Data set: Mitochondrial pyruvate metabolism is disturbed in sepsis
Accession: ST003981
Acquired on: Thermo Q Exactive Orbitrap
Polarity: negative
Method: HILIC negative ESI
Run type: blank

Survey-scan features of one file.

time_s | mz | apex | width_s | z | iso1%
838 | 223.085 | 4.0e5 | 43 | - | -
838 | 263.212 | 3.6e5 | 105 | - | -
840 | 158.082 | 3.2e6 | 109 | - | -
840 | 242.176 | 5.9e5 | 79 | - | -
840 | 210.040 | 4.6e5 | 26 | - | -
840 | 312.144 | 3.8e5 | 50 | - | -
840 | 198.046 | 3.0e5 | 20 | - | -
840 | 135.019 | 6.6e5 | 33 | - | -
840 | 133.017 | 4.5e5 | 17 | - | -
840 | 117.044 | 4.0e5 | 29 | - | -
842 | 197.043 | 3.5e6 | 35 | - | -
843 | 215.017 | 3.9e5 | 33 | - | -
843 | 130.023 | 3.9e5 | 34 | - | -
845 | 341.243 | 1.4e6 | 120 | - | -
845 | 253.069 | 3.8e5 | 20 | - | -
845 | 167.071 | 3.2e5 | 10 | - | -
845 | 229.032 | 3.3e5 | 28 | - | -
846 | 129.019 | 8.1e6 | 25 | - | -
846 | 131.035 | 7.4e6 | 13 | - | -
846 | 139.040 | 4.8e5 | 5 | - | -
847 | 145.014 | 8.0e6 | 7 | - | -
847 | 115.038 | 4.9e5 | 9 | - | -
848 | 129.019 | 7.5e6 | 12 | - | -
848 | 206.118 | 4.2e5 | 68 | - | -
849 | 214.181 | 7.2e6 | 158 | 1 | 13
849 | 270.134 | 7.7e5 | 38 | - | -
849 | 270.098 | 5.3e5 | 41 | - | -
849 | 255.106 | 3.5e5 | 43 | - | -
849 | 342.246 | 3.2e5 | 96 | - | -
853 | 131.035 | 7.6e6 | 8 | - | -
853 | 163.025 | 4.1e5 | 51 | - | -
855 | 286.165 | 8.8e5 | 135 | - | -
855 | 225.113 | 3.2e5 | 55 | - | -
855 | 132.038 | 4.3e5 | 48 | - | -
857 | 155.035 | 3.1e5 | 5 | - | -
857 | 129.092 | 1.1e6 | 92 | - | -
858 | 85.066 | 5.4e5 | 19 | - | -
859 | 260.149 | 6.1e5 | 151 | - | -
859 | 139.040 | 4.5e5 | 12 | - | -
859 | 149.009 | 7.4e5 | 22 | - | -
859 | 189.060 | 3.4e5 | 18 | - | -
861 | 96.960 | 6.4e6 | 40 | - | -
861 | 188.056 | 4.8e6 | 18 | - | -
861 | 141.056 | 3.0e6 | 109 | 1 | 7
861 | 130.087 | 7.9e5 | 71 | - | -
861 | 182.118 | 7.0e5 | 98 | - | -
861 | 216.909 | 3.9e5 | 10 | - | -
861 | 264.963 | 3.8e5 | 25 | - | -
862 | 155.035 | 3.2e5 | 5 | - | -
863 | 118.999 | 1.0e6 | 27 | - | -
864 | 139.040 | 4.0e5 | 3 | - | -
864 | 155.035 | 3.4e5 | 2 | - | -
864 | 272.149 | 3.1e5 | 138 | - | -
867 | 166.996 | 3.3e6 | 27 | 1 | 6
867 | 244.939 | 1.0e6 | 24 | - | -
867 | 248.999 | 3.9e5 | 29 | - | -
867 | 139.040 | 4.1e5 | 4 | - | -
868 | 227.017 | 4.5e5 | 28 | - | -
869 | 243.050 | 4.5e5 | 18 | - | -
869 | 299.920 | 4.4e5 | 18 | - | -
869 | 200.950 | 4.4e5 | 21 | - | -
870 | 139.040 | 4.0e5 | 6 | - | -
870 | 175.097 | 4.6e6 | 27 | - | -
870 | 201.077 | 1.2e6 | 35 | - | -
870 | 276.965 | 4.3e5 | 15 | - | -
870 | 256.991 | 3.4e5 | 16 | - | -
871 | 111.082 | 3.9e6 | 13 | - | -
874 | 174.085 | 5.2e5 | 40 | - | -
877 | 97.066 | 6.6e5 | 37 | - | -
877 | 103.040 | 6.8e6 | 17 | - | -
877 | 131.071 | 1.4e6 | 67 | - | -
877 | 191.020 | 1.2e6 | 61 | - | -
877 | 124.040 | 7.3e5 | 79 | - | -
877 | 155.035 | 4.2e5 | 43 | - | -
877 | 139.040 | 3.9e5 | 4 | - | -
877 | 189.040 | 3.3e5 | 23 | - | -
878 | 87.009 | 6.7e6 | 582 | - | -
878 | 254.139 | 4.5e5 | 91 | - | -
878 | 134.895 | 3.0e5 | 55 | - | -
881 | 116.983 | 6.7e5 | 28 | - | -
881 | 173.009 | 6.5e5 | 26 | - | -
883 | 171.911 | 3.9e5 | 39 | - | -
884 | 89.991 | 3.2e5 | 29 | - | -
885 | 156.067 | 1.1e6 | 51 | - | -
886 | 147.030 | 2.9e6 | 9 | - | -
888 | 284.110 | 5.7e5 | 60 | - | -
889 | 170.991 | 9.1e5 | 36 | - | -
889 | 173.082 | 5.4e6 | 66 | - | -
889 | 188.913 | 4.2e5 | 27 | - | -
890 | 113.061 | 1.4e6 | 49 | - | -
891 | 145.051 | 4.9e6 | 58 | 1 | 7
896 | 115.920 | 5.1e5 | 8 | - | -
896 | 224.056 | 3.3e6 | 27 | - | -
896 | 200.129 | 2.1e6 | 79 | 1 | 10
897 | 71.014 | 1.0e6 | 99 | - | -
898 | 97.030 | 2.7e6 | 26 | 1 | 6
898 | 171.030 | 3.1e5 | 10 | - | -
899 | 158.893 | 4.5e5 | 155 | - | -
899 | 182.988 | 4.0e5 | 73 | - | -
899 | 250.108 | 4.9e5 | 43 | - | -
899 | 237.074 | 4.5e5 | 40 | - | -
900 | 216.087 | 3.5e5 | 225 | - | -
901 | 111.082 | 9.8e6 | 39 | 1 | 8
901 | 147.030 | 2.5e6 | 6 | - | -
901 | 99.006 | 6.9e5 | 181 | - | -
901 | 103.040 | 6.9e6 | 20 | - | -
905 | 147.030 | 2.3e6 | 6 | - | -
905 | 180.067 | 5.3e5 | 59 | - | -
905 | 205.035 | 1.9e6 | 22 | 1 | 9
905 | 257.103 | 5.0e5 | 27 | - | -
906 | 167.035 | 6.0e5 | 36 | - | -
906 | 144.046 | 3.9e5 | 57 | - | -
908 | 177.040 | 1.3e6 | 35 | - | -
908 | 185.009 | 9.6e5 | 25 | - | -
908 | 227.090 | 3.8e5 | 33 | - | -
908 | 236.129 | 3.6e5 | 84 | - | -
911 | 208.134 | 3.1e6 | 103 | 1 | 13
911 | 159.066 | 2.4e6 | 60 | - | -
911 | 147.030 | 2.3e6 | 6 | - | -
911 | 199.061 | 4.0e5 | 149 | - | -
913 | 300.180 | 1.2e6 | 64 | - | -
915 | 228.124 | 2.7e6 | 32 | 1 | 12
915 | 140.035 | 7.0e5 | 33 | - | -
916 | 103.040 | 6.4e6 | 24 | - | -
920 | 240.160 | 8.8e5 | 65 | - | -
921 | 147.030 | 1.9e6 | 5 | - | -
921 | 244.155 | 6.2e5 | 129 | - | -
921 | 200.093 | 3.5e6 | 36 | 1 | 10
921 | 170.119 | 2.8e6 | 135 | 1 | 11
921 | 186.113 | 1.9e6 | 98 | - | -
921 | 219.051 | 6.6e5 | 42 | - | -
922 | 185.082 | 8.7e5 | 205 | - | -
922 | 286.238 | 6.6e5 | 57 | - | -
923 | 165.019 | 5.3e5 | 28 | - | -
927 | 163.040 | 3.9e5 | 31 | - | -
928 | 143.035 | 8.7e6 | 13 | - | -
928 | 147.030 | 1.6e6 | 10 | - | -
928 | 136.077 | 6.7e5 | 152 | - | -
929 | 145.087 | 1.1e7 | 21 | - | -
929 | 125.061 | 3.2e6 | 35 | 1 | 7
929 | 127.076 | 2.0e6 | 128 | - | -
929 | 272.113 | 1.6e6 | 35 | 1 | 14
934 | 145.087 | 8.1e6 | 10 | - | -
937 | 143.035 | 8.8e6 | 21 | 1 | 6
937 | 99.045 | 1.9e6 | 31 | - | -
938 | 130.944 | 1.1e7 | 70 | - | -
938 | 280.158 | 1.1e6 | 31 | - | -
938 | 147.030 | 1.3e6 | 5 | - | -
943 | 147.030 | 1.3e6 | 8 | - | -
943 | 273.181 | 3.9e5 | 56 | - | -
945 | 239.079 | 3.8e5 | 31 | - | -
946 | 130.944 | 1.1e7 | 5 | - | -
947 | 121.030 | 4.6e6 | 59 | 1 | 9
947 | 226.072 | 2.5e6 | 31 | 1 | 11
952 | 130.944 | 1.1e7 | 5 | - | -
953 | 173.009 | 4.0e6 | 24 | 1 | 6
954 | 101.061 | 9.9e5 | 52 | - | -
955 | 161.046 | 1.1e7 | 27 | - | -
956 | 100.934 | 7.8e6 | 94 | - | -
956 | 147.030 | 1.4e6 | 6 | - | -
956 | 99.082 | 8.3e5 | 58 | - | -
961 | 147.030 | 1.2e6 | 3 | - | -
967 | 259.202 | 3.4e5 | 40 | - | -
970 | 157.087 | 9.9e6 | 7 | - | -
971 | 100.934 | 7.7e6 | 48 | - | -
972 | 131.071 | 2.1e6 | 48 | - | -
972 | 147.030 | 1.3e6 | 17 | - | -
975 | 271.137 | 3.9e5 | 57 | - | -
976 | 154.087 | 2.1e6 | 107 | 1 | 9
976 | 254.960 | 3.0e5 | 296 | - | -
977 | 172.098 | 8.2e6 | 43 | 1 | 9
978 | 271.202 | 3.9e5 | 76 | - | -
981 | 353.160 | 3.4e5 | 159 | - | -
984 | 128.108 | 3.2e5 | 49 | - | -
990 | 270.134 | 2.7e6 | 58 | - | -
990 | 289.184 | 5.7e5 | 94 | - | -
990 | 147.030 | 1.2e6 | 7 | - | -
990 | 176.064 | 9.8e5 | 25 | - | -
990 | 239.090 | 5.9e5 | 36 | - | -
990 | 300.108 | 5.7e5 | 31 | - | -
991 | 369.274 | 5.2e5 | 55 | - | -
993 | 288.181 | 3.3e6 | 101 | - | -
993 | 112.085 | 4.4e5 | 35 | - | -
995 | 198.113 | 1.7e6 | 73 | 1 | 11
996 | 191.020 | 7.6e6 | 6 | - | -
998 | 192.023 | 5.6e5 | 35 | - | -
1000 | 161.046 | 1.0e7 | 4 | - | -
1000 | 191.020 | 8.8e6 | 17 | - | -
1000 | 225.132 | 4.0e5 | 42 | - | -
1000 | 195.066 | 3.9e5 | 6 | - | -
1001 | 147.030 | 1.2e6 | 5 | - | -
1001 | 130.944 | 1.1e7 | 8 | - | -
1002 | 241.105 | 6.6e5 | 41 | - | -
1003 | 224.129 | 2.9e6 | 46 | - | -
1003 | 147.030 | 1.2e6 | 6 | - | -
1005 | 125.024 | 1.1e6 | 84 | - | -
1005 | 226.072 | 5.0e5 | 3 | - | -
1005 | 260.105 | 4.3e5 | 42 | - | -
1008 | 226.072 | 4.9e5 | 34 | - | -
1009 | 159.030 | 9.9e6 | 32 | 1 | 6
